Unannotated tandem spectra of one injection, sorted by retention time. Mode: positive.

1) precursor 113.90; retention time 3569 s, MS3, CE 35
(95.9376,100)

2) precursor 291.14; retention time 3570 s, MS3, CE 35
(263.0816,100)
(281.1594,13)

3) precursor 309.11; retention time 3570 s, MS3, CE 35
(291.0010,100)

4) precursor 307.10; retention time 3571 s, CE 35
(126.9848,5)
(144.9717,55)
(162.9076,5)
(169.0825,4)
(191.1187,8)
(200.0410,10)
(217.1246,4)
(244.8987,6)
(247.1588,7)
(259.2859,5)
(261.0181,13)
(264.2696,3)
(270.9003,20)
(275.3379,5)
(289.1111,100)

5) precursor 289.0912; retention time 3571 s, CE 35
(108.9225,7)
(125.9458,5)
(127.0266,47)
(141.0786,5)
(145.0607,4)
(146.9951,12)
(152.9939,6)
(180.9814,4)
(191.0349,13)
(199.0025,4)
(211.0296,5)
(226.9726,4)
(229.1492,17)
(232.9755,12)
(235.0076,4)
(243.1736,7)
(247.0737,10)
(253.0308,40)
(257.2144,4)
(261.2296,12)
(271.1339,100)
(272.1418,7)
(280.0015,31)

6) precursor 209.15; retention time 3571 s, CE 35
(121.1093,4)
(131.0392,4)
(151.1644,6)
(163.1360,4)
(166.9484,6)
(167.9345,11)
(173.1138,19)
(189.9790,5)
(191.0419,100)

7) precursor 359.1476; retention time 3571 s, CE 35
(151.9787,3)
(154.9671,3)
(157.0880,7)
(197.1735,5)
(230.2563,6)
(235.0305,9)
(237.2102,5)
(243.1814,4)
(269.2999,6)
(283.8458,5)
(289.1327,4)
(301.0900,4)
(313.1365,8)
(314.2845,6)
(317.8047,6)
(322.3384,4)
(323.2926,22)
(324.8580,6)
(328.2620,10)
(329.1353,10)
(331.0500,6)
(340.1443,8)
(341.3173,100)
(342.3267,3)

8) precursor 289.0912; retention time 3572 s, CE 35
(200.0154,100)
(253.9796,3)
(272.0804,9)
(281.0966,9)

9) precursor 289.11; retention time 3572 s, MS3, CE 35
(213.3807,14)
(218.9853,17)
(223.2978,17)
(228.9022,23)
(246.2365,27)
(260.8307,27)
(271.0917,100)

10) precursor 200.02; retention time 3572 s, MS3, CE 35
(146.0127,8)
(155.0603,35)
(161.0490,4)
(170.0090,32)
(182.0940,9)
(191.0576,100)

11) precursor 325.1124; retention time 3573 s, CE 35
(127.1041,4)
(144.8770,5)
(163.0151,11)
(213.1820,5)
(217.0664,3)
(222.8411,3)
(225.2589,3)
(247.0328,4)
(253.1924,10)
(268.1521,100)
(269.1852,62)
(271.0566,39)
(281.2812,3)
(288.3134,23)
(289.0020,87)
(290.1913,3)
(307.1850,43)

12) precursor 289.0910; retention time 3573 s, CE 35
(126.8401,76)
(145.1168,11)
(163.1323,6)
(190.9916,4)
(207.1667,4)
(211.1431,6)
(215.1222,5)
(223.1092,7)
(225.0131,9)
(229.1471,9)
(235.1697,23)
(240.9884,10)
(243.0169,16)
(253.2574,11)
(257.1853,4)
(261.2672,6)
(271.1031,100)

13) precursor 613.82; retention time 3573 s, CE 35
(294.1617,62)
(334.3998,48)
(409.0109,27)
(433.2747,29)
(478.4087,35)
(491.9945,31)
(505.1728,39)
(516.9655,54)
(524.2353,84)
(526.4744,46)
(543.2701,18)
(549.1736,58)
(551.3627,28)
(570.1707,85)
(572.7163,53)
(595.1822,100)

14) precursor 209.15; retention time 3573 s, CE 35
(99.0124,5)
(120.9907,5)
(132.9868,5)
(164.9848,7)
(167.2094,4)
(177.2201,3)
(191.0443,100)
(200.1299,5)

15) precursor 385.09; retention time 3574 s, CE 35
(258.9994,11)
(265.2191,7)
(269.0559,6)
(276.9710,11)
(295.0157,40)
(297.0723,3)
(313.3406,11)
(322.1737,7)
(322.9366,4)
(325.1399,48)
(336.8886,7)
(348.9541,30)
(367.0566,100)
(367.7706,21)
(376.1183,3)

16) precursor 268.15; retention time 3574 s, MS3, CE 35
(212.0825,100)
(252.1388,7)

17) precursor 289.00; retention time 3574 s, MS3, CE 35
(123.1291,100)
(153.2068,45)
(202.9374,65)
(213.2258,46)
(228.9771,47)

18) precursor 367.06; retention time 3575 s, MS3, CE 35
(211.2690,9)
(249.1534,3)
(258.7370,6)
(277.0035,10)
(296.4816,100)
(318.9457,3)
(323.5318,8)
(331.0153,3)
(337.1985,5)
(338.2648,4)
(347.1693,4)
(349.0121,97)
(349.8385,6)

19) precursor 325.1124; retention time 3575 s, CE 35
(127.0455,7)
(144.9048,7)
(162.8957,9)
(212.9857,4)
(216.8333,8)
(237.2057,5)
(253.0518,15)
(258.3232,6)
(259.0018,14)
(268.2595,42)
(269.2381,31)
(271.1951,18)
(287.0138,5)
(288.7762,100)
(294.1175,3)
(305.2810,4)
(307.0636,26)

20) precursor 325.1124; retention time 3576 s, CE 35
(136.1651,8)
(145.0191,7)
(191.1761,5)
(225.9130,6)
(228.2365,12)
(259.9413,27)
(269.0017,100)
(270.1190,69)
(272.1829,37)
(280.2438,10)
(289.3460,20)
(290.1149,54)
(308.1738,20)

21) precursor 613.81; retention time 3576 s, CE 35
(196.9352,29)
(225.9131,11)
(275.0476,19)
(382.2591,28)
(415.3196,36)
(445.4882,35)
(467.4155,70)
(468.4551,84)
(489.4032,35)
(500.1689,16)
(522.8022,12)
(539.4697,23)
(543.8256,24)
(576.9109,19)
(581.2966,22)
(595.4865,91)
(596.6376,100)

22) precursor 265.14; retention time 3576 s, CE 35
(126.9465,4)
(154.8197,6)
(171.0912,4)
(187.0578,16)
(188.9835,12)
(203.1417,4)
(205.0555,6)
(209.1452,6)
(216.8576,3)
(218.9842,53)
(229.1934,18)
(237.1502,5)
(241.8178,12)
(247.1221,100)

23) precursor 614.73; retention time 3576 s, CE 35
(298.6799,4)
(375.3705,11)
(386.8131,33)
(388.3237,14)
(411.0874,13)
(414.3550,6)
(427.3693,14)
(451.5106,13)
(468.5653,19)
(488.2455,24)
(495.2462,14)
(525.5313,6)
(527.3790,10)
(531.5151,33)
(550.2580,17)
(553.9577,24)
(555.4417,18)
(557.4879,5)
(568.5155,11)
(579.2897,8)
(596.5179,38)
(597.2693,100)
(606.2352,18)

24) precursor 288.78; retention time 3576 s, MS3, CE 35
(235.0978,73)
(241.2065,100)
(242.8611,30)
(253.0396,62)

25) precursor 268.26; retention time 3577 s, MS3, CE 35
(184.1976,4)
(212.0226,100)
(213.0999,12)
(252.0916,10)

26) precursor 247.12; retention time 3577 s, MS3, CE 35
(76.6042,14)
(134.8306,7)
(145.1723,7)
(157.0565,8)
(159.4593,40)
(160.0780,24)
(162.9926,22)
(169.3373,9)
(170.9176,5)
(187.0541,6)
(191.2205,4)
(200.9014,10)
(203.2064,13)
(211.1044,6)
(219.1204,63)
(229.1759,100)

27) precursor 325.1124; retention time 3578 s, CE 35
(144.9268,11)
(162.8354,10)
(195.0903,4)
(205.0475,4)
(247.0475,14)
(253.0217,5)
(264.8753,3)
(268.0999,43)
(269.2624,67)
(270.9257,26)
(288.2312,22)
(288.9401,100)
(307.1685,25)

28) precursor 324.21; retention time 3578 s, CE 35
(268.1669,100)

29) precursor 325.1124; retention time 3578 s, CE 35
(136.0412,6)
(146.1440,7)
(163.9178,17)
(206.2422,3)
(228.9919,6)
(232.9924,4)
(236.0681,35)
(244.1440,6)
(253.8700,9)
(259.1562,5)
(269.2684,100)
(270.1528,18)
(271.9670,23)
(283.1642,10)
(290.0851,59)
(298.2251,4)
(308.2695,36)
(309.0524,16)
(317.0590,11)

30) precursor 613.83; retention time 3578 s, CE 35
(387.7847,36)
(420.3599,27)
(438.5028,51)
(445.3840,41)
(446.2073,25)
(466.5618,22)
(468.5741,8)
(515.2897,13)
(523.0634,34)
(533.1234,33)
(539.8824,27)
(542.4573,77)
(553.6740,35)
(555.5074,48)
(577.2689,9)
(578.3237,27)
(582.5485,19)
(595.2957,100)
(596.0317,33)

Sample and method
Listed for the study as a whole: food metagenome, blank sample
Mass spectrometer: LTQ-FT (Thermo Fisher Scientific)
Run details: organism: food metagenome; food: Honey
Title: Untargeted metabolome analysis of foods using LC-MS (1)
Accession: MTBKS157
